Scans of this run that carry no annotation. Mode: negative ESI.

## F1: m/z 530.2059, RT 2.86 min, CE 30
strong (>30%): 255.2320 480.3058 494.2307
medium (5-30%): 162.0225 197.9545
weak (<5%): 138.9189 224.0739

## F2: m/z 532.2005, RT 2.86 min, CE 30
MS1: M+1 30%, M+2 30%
strong (>30%): 255.2310 480.3076 494.2315 496.2276
medium (5-30%): 138.9230 199.9573 242.0773 255.2729 494.2728
weak (<5%): 197.9601

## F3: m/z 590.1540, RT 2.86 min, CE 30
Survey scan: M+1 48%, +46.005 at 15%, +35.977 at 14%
strong (>30%): 409.9851 590.1467
medium (5-30%): 154.0414 198.0312 296.0667 323.0815 340.0586

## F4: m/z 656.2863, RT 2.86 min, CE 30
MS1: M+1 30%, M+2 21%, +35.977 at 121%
strong (>30%): 94.9247 132.8843 620.1202 620.1822 620.2590
medium (5-30%): 143.0670 310.0341 495.2451 606.3720

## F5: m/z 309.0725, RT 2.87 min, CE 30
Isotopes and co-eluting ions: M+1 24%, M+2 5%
strong (>30%): 120.0451 141.1024 147.0293 160.0334 162.0571 162.0653 169.0983 213.0830 222.9441 223.8502 224.1653 226.0750 226.2776 227.2158

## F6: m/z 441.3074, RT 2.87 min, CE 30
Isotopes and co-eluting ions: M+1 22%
strong (>30%): 441.3100

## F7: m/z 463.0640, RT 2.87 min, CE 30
strong (>30%): 96.9578 140.0117 140.9745 142.9722 144.9677 193.9802 195.9753 197.9678 248.9791 293.0740 293.0884 299.9765 402.2479
medium (5-30%): 125.9470

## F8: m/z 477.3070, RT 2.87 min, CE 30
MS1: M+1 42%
strong (>30%): 441.3016 477.3048
medium (5-30%): 152.9965 181.0307 237.0697 375.2218 393.2503

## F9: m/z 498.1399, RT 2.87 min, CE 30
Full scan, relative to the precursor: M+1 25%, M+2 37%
strong (>30%): 87.9721 89.9688 112.0417 142.9730 142.9803 235.0732 278.0732 301.9686 303.9770 337.1394 407.9830 462.2970 480.2717
medium (5-30%): 195.9769

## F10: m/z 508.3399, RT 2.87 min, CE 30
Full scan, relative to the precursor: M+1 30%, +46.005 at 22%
strong (>30%): 283.2612 508.3453

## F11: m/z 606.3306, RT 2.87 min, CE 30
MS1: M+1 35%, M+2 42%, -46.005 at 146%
strong (>30%): 331.2590 556.3388
medium (5-30%): 410.9831

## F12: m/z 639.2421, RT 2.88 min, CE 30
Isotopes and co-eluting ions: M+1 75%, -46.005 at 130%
strong (>30%): 639.2509
medium (5-30%): 595.2208
weak (<5%): 142.9747

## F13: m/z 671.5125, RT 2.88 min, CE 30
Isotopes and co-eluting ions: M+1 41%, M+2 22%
strong (>30%): 671.5134
weak (<5%): 140.0123

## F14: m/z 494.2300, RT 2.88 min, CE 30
strong (>30%): 436.2777 436.2969 456.1924
medium (5-30%): 248.9849 250.9773 270.1236 303.9807

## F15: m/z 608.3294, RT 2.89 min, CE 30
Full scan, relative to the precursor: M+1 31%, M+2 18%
strong (>30%): 331.2706 556.3362 558.3479 558.4426
medium (5-30%): 333.2695 339.3285 410.9931 532.1722

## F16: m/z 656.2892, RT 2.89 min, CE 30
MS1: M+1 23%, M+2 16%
strong (>30%): 94.9253 132.8815 606.3047
medium (5-30%): 146.8694 546.3392 606.4722 620.1769 620.2643

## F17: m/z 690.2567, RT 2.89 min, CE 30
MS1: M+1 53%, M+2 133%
strong (>30%): 604.2972
medium (5-30%): 128.8944 595.2225
weak (<5%): 654.1850

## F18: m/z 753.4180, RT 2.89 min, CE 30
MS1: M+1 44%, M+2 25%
strong (>30%): 715.4412 717.4442 753.4279
medium (5-30%): 715.1376 715.4114 717.4111 717.4918
weak (<5%): 612.4361

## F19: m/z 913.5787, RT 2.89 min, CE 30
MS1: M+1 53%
strong (>30%): 913.5860
weak (<5%): 717.4756

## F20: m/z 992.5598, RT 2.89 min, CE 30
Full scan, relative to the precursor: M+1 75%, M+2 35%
strong (>30%): 992.5660
weak (<5%): 992.6368 992.7064

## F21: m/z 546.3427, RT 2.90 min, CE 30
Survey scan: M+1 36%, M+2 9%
strong (>30%): 218.1021 283.2425 327.2325 494.3599
medium (5-30%): 229.1933 236.1163 494.3949 496.3522 496.3758 510.2079 546.3373
weak (<5%): 72.9914 142.9734 249.1842

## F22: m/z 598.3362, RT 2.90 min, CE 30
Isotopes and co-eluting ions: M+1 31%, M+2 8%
strong (>30%): 327.2331 546.3445
medium (5-30%): 218.1027 283.2426 328.2337 329.2407 548.3493
weak (<5%): 236.1143 501.2863

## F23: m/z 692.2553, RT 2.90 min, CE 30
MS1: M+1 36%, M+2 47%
strong (>30%): 130.8888 604.2822 604.3022 606.2845 606.3079
medium (5-30%): 128.8917 467.3931 489.4985 606.2546 640.2574 642.2857 654.1321
weak (<5%): 513.0054 597.1739

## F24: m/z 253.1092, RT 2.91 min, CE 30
strong (>30%): 198.9514
medium (5-30%): 43.0001
weak (<5%): 180.9448

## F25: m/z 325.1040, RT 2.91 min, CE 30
strong (>30%): 129.0572

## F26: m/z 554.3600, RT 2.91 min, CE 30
strong (>30%): 255.2356 283.2627 480.3128 502.3729 504.3145 504.3899
medium (5-30%): 142.9729 255.2213 277.2108
weak (<5%): 87.9721

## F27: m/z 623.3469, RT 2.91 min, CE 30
strong (>30%): 195.9719 327.2287 328.2368 505.1847 549.3576 587.2653
medium (5-30%): 546.3318

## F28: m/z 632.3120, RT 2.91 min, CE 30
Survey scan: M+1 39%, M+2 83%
strong (>30%): 327.2363 546.3434
weak (<5%): 283.2454 501.2821 596.3334

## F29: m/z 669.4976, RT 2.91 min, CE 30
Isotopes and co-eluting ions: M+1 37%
strong (>30%): 669.4991
medium (5-30%): 546.3407
weak (<5%): 78.9600 140.0164 327.2263 327.2415 546.3702 667.3602

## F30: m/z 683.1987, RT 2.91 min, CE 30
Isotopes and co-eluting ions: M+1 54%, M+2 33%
strong (>30%): 505.1705 505.1989 519.1538 519.1790 535.2038 551.1928 564.1688 579.1891 591.1464 623.1652 623.1929 683.1926
medium (5-30%): 547.1500 549.1702

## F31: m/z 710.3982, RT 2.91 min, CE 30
strong (>30%): 660.4070
medium (5-30%): 146.8617 148.8623 435.3366 660.3740 672.4997
weak (<5%): 620.2642 622.2440 622.2684

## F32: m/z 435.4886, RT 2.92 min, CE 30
strong (>30%): 87.9749 195.9792 197.9719
medium (5-30%): 140.9795 246.9795

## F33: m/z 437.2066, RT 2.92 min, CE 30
strong (>30%): 140.0125 196.0364 197.0393 197.9724 240.2422
medium (5-30%): 78.9600 125.9478 142.9772 148.0757 197.0499 239.2327 248.9705 291.1361 291.1552

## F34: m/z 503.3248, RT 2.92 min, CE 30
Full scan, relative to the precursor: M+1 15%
strong (>30%): 503.3271
medium (5-30%): 237.0578 284.2680
weak (<5%): 467.2737

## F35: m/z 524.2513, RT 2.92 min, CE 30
strong (>30%): 464.3174 474.3436
medium (5-30%): 218.1033 255.2239 466.3171 474.3280 524.2495
weak (<5%): 140.9116

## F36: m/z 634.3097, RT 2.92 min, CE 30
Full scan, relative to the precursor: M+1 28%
strong (>30%): 327.2307 546.3411
medium (5-30%): 283.2409 548.3447
weak (<5%): 501.2909

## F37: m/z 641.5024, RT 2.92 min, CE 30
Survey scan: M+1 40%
strong (>30%): 641.5015
medium (5-30%): 605.2936
weak (<5%): 123.9509 124.0126 140.9735 327.2355 438.4683 546.3522 605.3185

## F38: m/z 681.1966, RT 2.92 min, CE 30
strong (>30%): 545.1376 577.1783 631.3433 681.1949
medium (5-30%): 547.1545

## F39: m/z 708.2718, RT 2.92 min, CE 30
strong (>30%): 146.8654 620.2634 622.2634 656.2269 658.2365
medium (5-30%): 144.8720 310.0403 658.2668
weak (<5%): 310.0234 312.0388

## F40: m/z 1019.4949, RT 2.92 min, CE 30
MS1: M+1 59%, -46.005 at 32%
strong (>30%): 1019.5078
medium (5-30%): 981.5443 983.5092

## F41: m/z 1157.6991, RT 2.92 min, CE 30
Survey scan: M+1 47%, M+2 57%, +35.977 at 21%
strong (>30%): 596.3330
medium (5-30%): 546.3420 1107.6931 1157.6962

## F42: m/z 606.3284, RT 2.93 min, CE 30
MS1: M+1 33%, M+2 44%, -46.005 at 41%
strong (>30%): 331.2655 556.3397
medium (5-30%): 301.2195 520.3234
weak (<5%): 329.2478 554.3030

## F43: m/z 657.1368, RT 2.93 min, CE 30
strong (>30%): 140.0122 547.1627 657.1369
medium (5-30%): 621.1669

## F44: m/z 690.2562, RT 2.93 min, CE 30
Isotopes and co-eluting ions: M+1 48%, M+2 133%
strong (>30%): 604.2907
medium (5-30%): 128.8912 671.5168
weak (<5%): 640.2641

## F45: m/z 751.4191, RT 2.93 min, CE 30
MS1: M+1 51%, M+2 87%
strong (>30%): 715.4449
medium (5-30%): 751.4242

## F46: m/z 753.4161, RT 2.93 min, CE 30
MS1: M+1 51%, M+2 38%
strong (>30%): 715.4468 717.4437 753.4247

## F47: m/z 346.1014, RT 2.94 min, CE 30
strong (>30%): 99.0221 158.0277

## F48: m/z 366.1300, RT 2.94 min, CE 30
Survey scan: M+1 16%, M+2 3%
strong (>30%): 155.0360 194.0410
medium (5-30%): 41.9967 166.0503

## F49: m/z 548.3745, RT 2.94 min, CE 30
strong (>30%): 277.2182 328.2343 329.2326 329.2510 512.2053
medium (5-30%): 218.0973 219.1015 474.3445 510.1906

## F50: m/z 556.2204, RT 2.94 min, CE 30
strong (>30%): 281.2458 520.2499
medium (5-30%): 242.0798 331.2661 504.3766 506.3106 506.3296
weak (<5%): 506.3657

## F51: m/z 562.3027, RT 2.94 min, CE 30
strong (>30%): 421.2755 524.2549
medium (5-30%): 78.9595 421.2543 526.2480 526.2681
weak (<5%): 140.9192 474.3536

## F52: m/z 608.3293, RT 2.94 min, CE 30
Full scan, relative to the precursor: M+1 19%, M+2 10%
strong (>30%): 331.2674 333.2807 556.3442
medium (5-30%): 257.2264 301.2193 333.2654 520.3171 520.3376 556.3113 558.3372 558.3607

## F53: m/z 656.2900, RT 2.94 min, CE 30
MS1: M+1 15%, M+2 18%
strong (>30%): 94.9256 606.2846 606.3295 620.1766 620.2755
medium (5-30%): 132.8873 140.0102 146.8661 156.0625 292.0351 310.0338 475.1532 604.3074 606.2985

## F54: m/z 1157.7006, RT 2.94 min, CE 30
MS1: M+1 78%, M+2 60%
strong (>30%): 546.3421 596.3239 596.3453 1157.7057
medium (5-30%): 501.2900 596.3878 656.4993

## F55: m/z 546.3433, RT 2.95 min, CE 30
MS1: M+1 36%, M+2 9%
strong (>30%): 218.1043 283.2426 327.2324 494.3640 546.3388
medium (5-30%): 236.1114
weak (<5%): 72.9927 73.0289 229.2027 496.3297 496.3641 510.1988

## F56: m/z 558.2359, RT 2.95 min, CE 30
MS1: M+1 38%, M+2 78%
strong (>30%): 508.3416 522.2609
medium (5-30%): 283.2643

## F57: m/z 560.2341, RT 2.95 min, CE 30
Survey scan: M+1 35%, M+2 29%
strong (>30%): 508.3457 522.2610 524.2552
medium (5-30%): 283.2606
weak (<5%): 199.9533

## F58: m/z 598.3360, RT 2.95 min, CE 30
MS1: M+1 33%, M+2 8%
strong (>30%): 327.2339 546.3433
medium (5-30%): 218.1024 283.2435 329.2408 501.2896 548.3485
weak (<5%): 236.1129 328.2322

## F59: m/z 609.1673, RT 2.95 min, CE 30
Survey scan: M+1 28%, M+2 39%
strong (>30%): 484.1439
medium (5-30%): 179.0560 305.0867 394.1167 413.1482 430.1128 465.1465 485.1663 521.3263 527.1631 530.1848 555.1895 573.2004 609.1709

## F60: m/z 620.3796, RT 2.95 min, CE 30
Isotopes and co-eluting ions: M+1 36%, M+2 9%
strong (>30%): 327.2304 546.3450
medium (5-30%): 218.1023 283.2439
weak (<5%): 236.1179

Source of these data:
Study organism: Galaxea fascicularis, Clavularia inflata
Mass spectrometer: ABI Sciex 6600 TripleTOF
Preparation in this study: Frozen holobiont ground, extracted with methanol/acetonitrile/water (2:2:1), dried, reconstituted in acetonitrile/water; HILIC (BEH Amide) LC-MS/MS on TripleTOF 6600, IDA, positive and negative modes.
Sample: material: whole coral holobiont; treatment: control (27 °C); time: 72 h; method: HILIC, negative mode; chromatography: HILIC; ACQUITY UPLC BEH Amide (100 x 2.1mm,1.7um)
Title: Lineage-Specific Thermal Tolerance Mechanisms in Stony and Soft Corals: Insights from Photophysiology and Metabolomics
